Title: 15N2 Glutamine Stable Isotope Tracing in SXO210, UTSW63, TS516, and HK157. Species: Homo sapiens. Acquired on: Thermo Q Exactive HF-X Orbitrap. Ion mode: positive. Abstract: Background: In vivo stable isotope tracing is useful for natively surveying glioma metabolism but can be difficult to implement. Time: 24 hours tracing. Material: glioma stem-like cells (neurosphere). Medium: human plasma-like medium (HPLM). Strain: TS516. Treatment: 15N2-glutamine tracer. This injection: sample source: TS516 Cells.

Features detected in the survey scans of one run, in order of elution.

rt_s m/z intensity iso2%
328 90.091 1.5e5 -
328 262.164 4.5e4 -
328 124.039 3.4e4 -
328 129.065 2.8e4 -
330 134.027 1.6e5 -
330 88.021 9.3e4 -
330 101.107 8.4e4 -
330 80.954 4.6e4 -
330 308.026 3.9e4 -
330 166.097 3.7e4 -
330 331.987 3.3e4 -
330 159.157 2.9e4 -
330 419.314 2.7e4 -
332 226.023 3.3e5 -
332 241.997 1.2e5 -
332 131.049 1.0e5 -
332 170.133 1.0e5 -
332 107.049 8.7e4 -
332 149.059 5.9e4 -
332 170.134 5.4e4 -
332 76.075 5.0e4 -
332 281.990 3.6e4 -
332 311.000 3.2e4 -
332 163.933 3.1e4 -
332 112.978 2.2e4 -
333 106.086 9.6e4 -
333 266.016 6.2e4 -
333 292.052 4.2e4 -
333 371.979 2.4e4 -
333 341.016 2.2e4 -
333 92.057 2.1e4 -
334 167.083 2.5e4 -
335 162.899 1.5e5 -
335 168.945 7.5e4 -
335 170.170 6.3e4 -
336 204.176 2.4e5 -
336 143.117 2.1e5 -
336 250.891 9.7e4 -
336 156.113 5.5e4 -
336 385.152 4.7e4 -
336 478.106 4.5e4 -
336 247.003 3.6e4 -
337 184.919 1.1e5 -
337 144.101 1.0e5 -
337 154.005 9.9e4 -
337 112.095 9.1e4 -
337 192.110 8.0e4 -
337 145.049 7.9e4 -
337 329.025 7.1e4 -
337 102.055 4.1e4 -
339 224.848 2.0e5 -
339 226.104 1.7e5 -
339 456.124 1.1e5 -
339 313.051 8.8e4 -
339 248.058 8.6e4 -
339 465.142 6.5e4 -
339 167.078 6.4e4 -
339 76.039 6.0e4 -
339 372.099 5.7e4 -
339 139.111 4.8e4 -
339 150.026 3.6e4 -
340 115.123 3.2e5 -
340 176.065 2.1e5 -
340 177.134 1.8e5 -
340 132.073 1.4e5 -
340 132.099 1.2e5 -
340 83.061 1.2e5 -
340 119.083 1.2e5 -
340 269.087 1.0e5 -
340 242.078 9.9e4 -
340 382.043 8.6e4 -
340 207.017 8.1e4 -
340 128.143 7.6e4 -
340 257.146 7.4e4 -
340 171.125 6.5e4 -
340 77.626 5.1e4 -
340 234.917 4.6e4 -
340 216.867 3.8e4 -
340 218.942 3.7e4 -
340 236.073 3.6e4 -
340 206.066 3.5e4 -
341 328.041 1.5e5 -
341 266.865 1.3e5 -
341 200.893 1.1e5 -
341 192.039 1.1e5 -
341 369.121 8.4e4 -
341 300.860 6.6e4 -
341 170.087 6.0e4 -
341 262.110 5.9e4 -
341 222.083 5.1e4 -
341 350.022 4.8e4 -
341 287.207 4.6e4 -
341 141.071 4.4e4 -
341 213.159 4.4e4 -
341 113.071 3.7e4 -
341 388.802 3.6e4 -
342 268.103 3.3e5 -
342 312.066 1.9e5 -
342 213.098 1.2e5 -
342 174.038 6.8e4 -
342 86.111 4.3e4 -
342 199.999 4.0e4 -
342 115.050 3.3e4 -
343 280.054 2.1e5 -
343 118.063 2.0e5 -
343 118.090 1.9e5 -
343 258.073 1.7e5 -
343 118.081 1.3e5 -
343 202.107 1.2e5 -
343 224.846 1.2e5 -
343 296.028 7.2e4 -
343 170.169 7.1e4 -
344 264.081 2.8e5 -
344 90.055 9.3e4 -
344 117.102 9.1e4 -
344 184.096 5.7e4 -
344 76.076 4.4e4 -
344 228.232 4.3e4 -
344 138.066 3.9e4 -
346 306.857 6.8e4 -
346 169.133 4.4e4 -
346 266.922 4.0e4 -
346 267.077 3.8e4 -
346 322.831 3.7e4 -
346 297.081 3.2e4 -
347 170.134 7.5e4 -
347 245.095 7.4e4 -
347 372.829 5.4e4 -
347 170.170 5.3e4 -
347 282.838 3.6e4 -
347 284.836 2.1e4 -
348 170.132 5.6e4 -
349 170.133 6.3e4 -
349 84.064 4.8e4 -
349 232.065 2.9e4 -
349 85.039 2.6e4 -
349 304.298 2.5e4 -
350 351.842 4.4e4 -
350 170.136 2.3e4 -
351 130.159 1.9e5 -
351 189.969 4.0e4 -
351 139.123 3.5e4 -
351 367.816 3.3e4 -
351 179.907 3.2e4 -
353 164.091 4.2e4 -
353 314.881 2.8e4 -
353 126.970 2.1e4 -
354 153.063 1.9e5 -
354 176.065 8.4e4 -
354 141.912 6.1e4 -
354 132.105 4.7e4 -
354 205.943 4.6e4 -
354 125.071 3.6e4 -
354 290.920 3.4e4 -
354 229.962 3.3e4 -
354 109.076 2.9e4 -
354 282.850 2.7e4 -
354 86.081 2.6e4 -
354 86.111 2.4e4 -
354 190.071 2.1e4 -
355 208.918 1.9e5 -
355 104.107 1.6e5 -
355 293.895 1.2e5 -
355 309.868 1.0e5 -
355 224.891 9.4e4 -
355 378.872 7.3e4 -
355 163.933 6.3e4 -
355 248.910 5.8e4 -
355 325.843 5.4e4 -
355 394.845 5.3e4 -
355 410.819 4.2e4 -
355 240.865 4.1e4 -
355 184.002 3.9e4 -
355 420.004 3.8e4 -
355 333.887 3.7e4 -
355 335.027 3.6e4 -
355 335.868 3.0e4 -
355 125.939 3.0e4 -
355 415.832 2.9e4 -
355 118.110 2.6e4 -
355 168.025 2.4e4 -
355 346.829 2.4e4 -
355 311.133 2.2e4 -
355 386.822 2.2e4 -
355 404.030 2.2e4 -
356 139.097 8.5e4 -
356 192.944 6.9e4 -
356 264.884 5.1e4 -
356 349.861 4.1e4 -
356 319.053 4.0e4 -
356 354.874 2.9e4 -
356 266.876 2.8e4 -
356 225.029 2.7e4 -
356 370.848 2.7e4 -
356 351.853 2.2e4 -
357 245.935 3.9e4 -
357 330.855 3.3e4 -
357 265.955 2.6e4 -
357 345.883 2.4e4 -
358 285.870 3.9e4 -
